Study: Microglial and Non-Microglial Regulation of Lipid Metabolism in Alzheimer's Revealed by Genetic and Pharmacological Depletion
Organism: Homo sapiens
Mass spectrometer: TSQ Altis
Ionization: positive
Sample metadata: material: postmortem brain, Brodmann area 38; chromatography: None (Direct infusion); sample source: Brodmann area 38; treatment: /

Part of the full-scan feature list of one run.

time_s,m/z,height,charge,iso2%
313,655.3,6.8e5,-,-
313,787.8,5.8e5,-,-
313,657.2,5.7e5,-,-
313,633.4,5.7e5,-,-
313,717.6,5.0e5,-,-
313,748.4,4.8e5,-,-
313,685.5,4.7e5,-,-
313,745.2,4.5e5,-,-
313,686.5,1.0e6,-,-
313,642.9,6.6e5,-,-
313,641.6,5.7e5,-,-
313,775.5,5.5e5,-,-
314,806.6,8.7e5,-,-
314,748.1,7.2e5,-,-
314,728.7,5.2e5,-,-
315,724.4,6.7e5,-,-
315,671.7,6.7e5,-,-
315,719.5,6.3e5,-,-
315,829.9,5.2e5,-,-
315,721.4,4.7e5,-,-
315,859.4,4.7e5,-,-
316,665.3,9.5e5,-,-
316,743.1,7.9e5,-,-
316,763.3,7.6e5,-,-
316,617.3,6.7e5,-,-
316,989.8,4.9e5,-,-
317,669.4,1.4e6,-,-
317,674.2,9.5e5,-,-
317,664.4,5.7e5,-,-
317,612.2,1.2e6,-,-
317,613.2,1.0e6,-,-
317,611.0,9.8e5,-,-
317,612.6,5.4e5,-,-
317,628.9,5.4e5,-,-
317,658.5,5.3e5,-,-
317,897.1,5.1e5,-,-
317,688.3,5.0e5,-,-
317,804.1,4.9e5,-,-
318,758.1,1.0e6,-,-
318,688.9,8.9e5,-,-
318,711.4,8.3e5,-,-
318,705.5,6.0e5,-,-
318,752.1,5.6e5,-,-
318,821.3,5.3e5,-,-
318,903.4,4.7e5,1,-
318,847.0,4.6e5,-,-
319,693.8,8.4e5,-,-
319,605.2,7.4e5,-,-
319,762.8,6.8e5,-,-
319,666.3,6.6e5,-,-
319,602.6,5.8e5,-,-
319,913.9,4.6e5,-,-
319,690.4,4.5e5,-,-
320,700.7,8.2e5,-,-
320,735.8,7.2e5,-,-
320,613.9,7.1e5,-,-
320,644.4,6.9e5,-,-
320,657.8,6.6e5,-,-
320,772.3,6.1e5,-,-
320,685.9,5.7e5,-,-
320,826.4,5.6e5,-,-
320,915.5,5.1e5,-,-
321,669.9,1.1e6,-,-
321,636.2,7.4e5,-,-
321,709.5,6.6e5,-,-
321,779.4,5.8e5,-,-
321,623.1,5.5e5,-,-
321,667.2,5.0e5,-,-
321,648.5,5.0e5,-,-
321,676.0,4.8e5,-,-
321,744.7,4.6e5,-,-
321,713.8,1.1e6,-,-
322,638.4,1.1e6,-,-
322,802.1,7.5e5,-,-
322,637.0,7.3e5,-,-
322,715.7,6.6e5,-,-
322,824.3,5.2e5,-,-
323,820.7,8.7e5,-,-
323,639.1,8.6e5,-,-
323,685.0,6.9e5,-,-
323,633.1,6.3e5,-,-
323,698.6,4.8e5,-,-
323,697.2,4.6e5,-,-
324,710.8,7.7e5,-,-
324,634.1,7.3e5,-,-
324,622.2,5.9e5,-,-
324,831.6,5.1e5,-,-
324,603.8,4.9e5,-,-
324,729.7,4.9e5,-,-
324,778.2,4.8e5,-,-
324,636.5,4.7e5,-,-
325,645.0,8.1e5,1,-
325,771.3,8.0e5,-,-
325,772.6,7.2e5,-,-
325,715.2,6.4e5,-,-
325,971.6,4.8e5,-,-
325,865.6,4.6e5,-,-
325,752.5,1.2e6,-,-
325,742.6,1.1e6,-,-
325,651.3,9.9e5,-,-
325,840.6,7.0e5,-,-
325,704.9,6.6e5,-,-
325,703.1,5.8e5,-,-
325,770.2,4.8e5,-,-
326,700.2,5.9e5,-,-
326,853.0,4.7e5,-,-
327,632.6,5.8e5,-,-
327,773.5,5.2e5,-,-
327,951.7,5.0e5,-,-
327,913.6,4.9e5,-,-
327,745.4,4.8e5,-,-
327,668.1,4.7e5,-,-
327,688.1,4.6e5,-,-
328,832.7,9.2e5,-,-
328,846.5,6.1e5,-,-
328,747.7,6.0e5,-,-
328,787.1,6.0e5,-,-
328,644.1,4.8e5,-,-
329,694.2,1.3e6,-,-
329,631.6,8.2e5,-,-
329,660.4,6.6e5,-,-
329,909.3,6.3e5,-,-
329,732.3,5.5e5,-,-
329,761.6,5.5e5,-,-
329,906.8,5.2e5,-,-
329,656.0,4.8e5,-,-
329,702.0,4.5e5,-,-
329,736.1,8.9e5,-,-
329,754.7,8.4e5,-,-
329,638.9,8.1e5,-,-
329,747.2,7.5e5,-,-
329,666.3,6.6e5,-,-
329,644.7,6.5e5,-,-
329,728.9,6.2e5,-,-
329,618.2,5.7e5,-,-
329,608.9,5.0e5,-,-
329,865.2,5.0e5,-,-
329,820.0,5.0e5,-,-
329,928.0,4.9e5,-,-
330,647.5,1.8e6,-,-
330,646.6,7.8e5,-,-
330,684.0,7.2e5,-,-
331,713.6,1.1e6,-,-
331,711.4,6.7e5,-,-
331,643.5,6.2e5,-,-
331,610.6,5.6e5,-,-
331,648.2,5.3e5,-,-
331,835.5,5.1e5,-,-
332,647.2,7.4e5,-,-
332,642.5,6.8e5,-,-
332,745.0,5.1e5,-,-
332,707.4,5.0e5,-,-
332,807.3,4.9e5,-,-
333,753.0,9.2e5,-,-
333,776.9,7.2e5,-,-
333,735.2,6.6e5,-,-
333,756.3,6.5e5,-,-
333,750.7,6.1e5,-,-
333,641.2,5.3e5,-,-
333,650.6,5.2e5,-,-
333,614.5,5.1e5,-,-
333,601.6,4.8e5,-,-
333,825.9,4.5e5,-,-
333,733.6,7.4e5,-,-
333,840.8,6.5e5,-,-
333,600.8,5.9e5,-,-
333,845.8,4.7e5,-,-
334,757.9,1.1e6,1,-
334,728.4,7.8e5,-,-
334,673.9,7.8e5,-,-
334,698.8,6.9e5,-,-
334,722.8,5.2e5,-,-
334,928.6,4.6e5,-,-
335,661.3,8.1e5,-,-
335,710.9,7.3e5,-,-
335,862.2,7.1e5,1,-
335,626.9,6.6e5,-,-
335,636.9,5.9e5,-,-
335,861.6,4.9e5,-,-
336,713.4,8.3e5,-,-
336,694.8,8.3e5,-,-
336,633.7,6.4e5,-,-
336,749.8,5.8e5,-,-
336,835.1,5.7e5,-,-
336,744.5,5.2e5,-,-
337,772.3,6.4e5,-,-
337,622.7,6.1e5,-,-
337,661.8,6.0e5,-,-
337,637.7,5.5e5,-,-
337,777.9,5.2e5,-,-
337,663.3,4.5e5,-,-
337,811.6,5.4e5,-,-
337,706.3,5.1e5,-,-
338,630.2,7.9e5,-,-
338,648.5,5.3e5,-,-
338,677.3,4.6e5,-,-
339,625.3,9.8e5,-,-
339,605.1,9.4e5,-,-
339,674.3,9.1e5,-,-
339,785.6,8.3e5,-,-
339,699.6,7.5e5,-,-
339,634.1,7.3e5,-,-
339,760.3,7.1e5,-,-
339,830.0,4.9e5,-,-
339,733.9,4.5e5,-,-
340,670.5,6.6e5,-,-
340,797.7,5.9e5,-,-
340,755.1,5.8e5,-,-
341,656.5,9.4e5,-,-
341,655.8,8.3e5,-,-
341,724.1,8.0e5,-,-
341,700.3,7.6e5,-,-
341,627.5,5.1e5,-,-
341,806.8,4.9e5,-,-
341,601.2,8.3e5,-,-
341,664.4,8.0e5,-,-
341,622.3,6.3e5,-,-
341,675.6,6.0e5,-,-
341,773.8,4.7e5,-,-
341,668.5,4.5e5,-,-
342,645.1,9.3e5,-,-
342,763.1,6.1e5,-,-
342,640.0,6.1e5,-,-
342,748.8,4.9e5,-,-
342,909.8,4.5e5,-,-
343,689.8,6.1e5,-,-
343,607.7,5.3e5,-,-
343,657.4,4.8e5,-,-
343,714.9,4.7e5,-,-
344,607.1,7.3e5,-,-
344,686.0,7.2e5,-,-
344,631.0,7.0e5,-,-
344,778.8,6.5e5,-,-
345,630.6,9.1e5,-,-
345,751.5,8.0e5,-,-
345,616.5,7.4e5,-,-
345,684.7,7.1e5,-,-
345,750.3,4.8e5,-,-
345,626.5,4.7e5,-,-
345,801.6,7.8e5,-,-
345,705.9,6.3e5,-,-
345,732.1,5.7e5,-,-
346,754.7,8.6e5,-,-
346,715.8,7.6e5,-,-
346,635.8,6.9e5,-,-
346,617.5,6.6e5,-,-
346,940.8,5.5e5,-,-
346,619.2,4.6e5,-,-
346,803.9,4.6e5,-,-
347,774.9,7.1e5,-,-
347,660.5,6.5e5,-,-
347,629.1,6.1e5,-,-
347,726.7,5.9e5,-,-
347,745.7,5.2e5,-,-
348,651.5,1.4e6,-,-
348,676.1,7.1e5,-,-
348,690.9,7.0e5,-,-
348,685.4,4.9e5,-,-
349,733.2,8.5e5,-,-
349,615.1,7.9e5,-,-
349,615.8,6.7e5,-,-
349,785.8,6.5e5,-,-
349,702.8,6.1e5,-,-
349,813.8,5.4e5,-,-
349,639.5,4.9e5,-,-
349,810.3,4.7e5,-,-
349,831.6,4.5e5,-,-
349,840.2,6.5e5,-,-
349,701.8,5.0e5,-,-
349,890.7,5.0e5,-,-
349,632.9,4.9e5,-,-
349,716.1,4.9e5,-,-
349,826.0,4.7e5,-,-
350,807.6,6.6e5,-,-
350,746.8,6.5e5,-,-
350,646.8,5.9e5,-,-
350,635.6,5.1e5,-,-
350,702.3,4.9e5,-,-
351,978.8,7.4e5,-,-
351,728.1,6.9e5,-,-
351,652.6,6.4e5,-,-
351,776.5,6.2e5,-,-
351,703.3,6.2e5,-,-
351,620.2,5.0e5,-,-
351,602.8,4.9e5,-,-
352,705.5,6.7e5,-,-
352,687.8,4.8e5,-,-
352,644.3,4.6e5,-,-
352,830.3,4.4e5,-,-
353,709.1,1.2e6,-,-
353,743.7,9.7e5,-,-
353,638.6,8.8e5,-,-
353,732.7,7.5e5,-,-
353,600.4,5.7e5,-,-
353,824.0,5.6e5,-,-
353,668.6,5.1e5,-,-
353,830.6,5.0e5,-,-
353,672.0,4.6e5,-,-
354,699.2,9.3e5,-,-
354,606.5,6.8e5,-,-
354,881.6,5.8e5,1,-
354,624.8,5.8e5,-,-
354,834.1,4.5e5,-,-
354,729.8,4.4e5,-,-
354,640.4,8.0e5,-,-
354,697.8,6.5e5,-,-
355,621.1,8.8e5,-,-
355,703.9,8.7e5,-,-
355,609.6,8.4e5,-,-
355,689.5,7.5e5,-,-
355,714.4,6.3e5,-,-
355,632.5,5.8e5,-,-
355,928.6,5.2e5,-,-
355,722.0,5.2e5,-,-
355,914.9,4.9e5,-,-
356,719.2,1.2e6,-,-
356,657.0,6.3e5,-,-
356,618.8,5.3e5,-,-
357,733.4,8.4e5,-,-
357,708.2,7.5e5,-,-
357,886.6,7.4e5,-,-
357,890.8,6.1e5,-,-
357,885.8,4.7e5,-,-
357,746.2,4.6e5,-,-
358,631.1,7.5e5,-,-
358,644.6,6.9e5,-,-
358,735.2,6.8e5,-,-
358,607.5,6.5e5,-,-
358,667.1,6.0e5,-,-
358,756.2,5.6e5,-,-
358,819.3,5.3e5,-,-
358,691.4,8.2e5,-,-
358,893.9,5.5e5,-,-
358,731.1,5.2e5,-,-
358,604.4,4.6e5,-,-
358,637.7,4.5e5,-,-
358,751.1,4.5e5,-,-
359,814.6,7.8e5,-,-
359,620.8,7.7e5,-,-
359,997.4,7.3e5,-,-
359,842.7,6.9e5,-,-
359,777.5,6.2e5,-,-
359,706.5,5.1e5,-,-
360,625.0,8.4e5,-,-
360,601.5,5.7e5,-,-
361,704.2,9.4e5,-,-
361,616.9,8.8e5,-,-
361,615.4,7.5e5,-,-
361,748.4,6.0e5,-,-
361,614.8,5.1e5,-,-
362,713.9,1.2e6,-,-
362,780.7,1.0e6,1,-
362,656.1,7.7e5,-,-
362,711.0,7.0e5,-,-
362,705.3,6.9e5,-,-
362,787.1,6.2e5,-,-
362,733.9,5.2e5,-,-
362,804.2,4.9e5,-,-
362,758.5,1.4e6,-,-
362,679.5,1.2e6,-,-
362,674.2,8.7e5,-,-
362,717.4,5.3e5,-,-
362,732.2,5.0e5,-,-
362,915.4,4.4e5,1,-
363,645.5,7.9e5,-,-
363,728.5,7.1e5,-,-
363,834.7,6.7e5,-,-
363,718.3,6.4e5,-,-
363,827.6,5.4e5,-,-
363,658.5,5.3e5,-,-
363,822.4,5.1e5,-,-
363,878.6,4.8e5,-,-
364,757.7,1.1e6,-,-
364,674.7,9.7e5,-,-
364,725.0,9.2e5,-,-
364,613.7,7.0e5,-,-
364,685.0,6.2e5,-,-
364,685.9,5.3e5,-,-
364,649.6,5.2e5,-,-
364,909.1,4.5e5,1,-
365,802.1,1.2e6,-,-
365,730.7,8.0e5,-,-
365,746.7,7.1e5,-,-
365,607.8,6.7e5,1,-
365,747.8,6.1e5,-,-
365,631.8,5.2e5,-,-
366,780.2,1.0e6,-,-
366,711.5,8.0e5,-,-
366,605.3,7.4e5,-,-
366,709.5,7.0e5,-,-
366,655.4,7.0e5,-,-
366,606.9,6.3e5,-,-
366,617.9,6.0e5,-,-
366,845.6,5.1e5,-,-
366,804.2,4.6e5,-,-
366,828.5,4.6e5,-,-
367,612.3,7.5e5,-,-
367,636.0,6.6e5,-,-
367,643.4,6.4e5,-,-
367,617.1,6.1e5,-,-
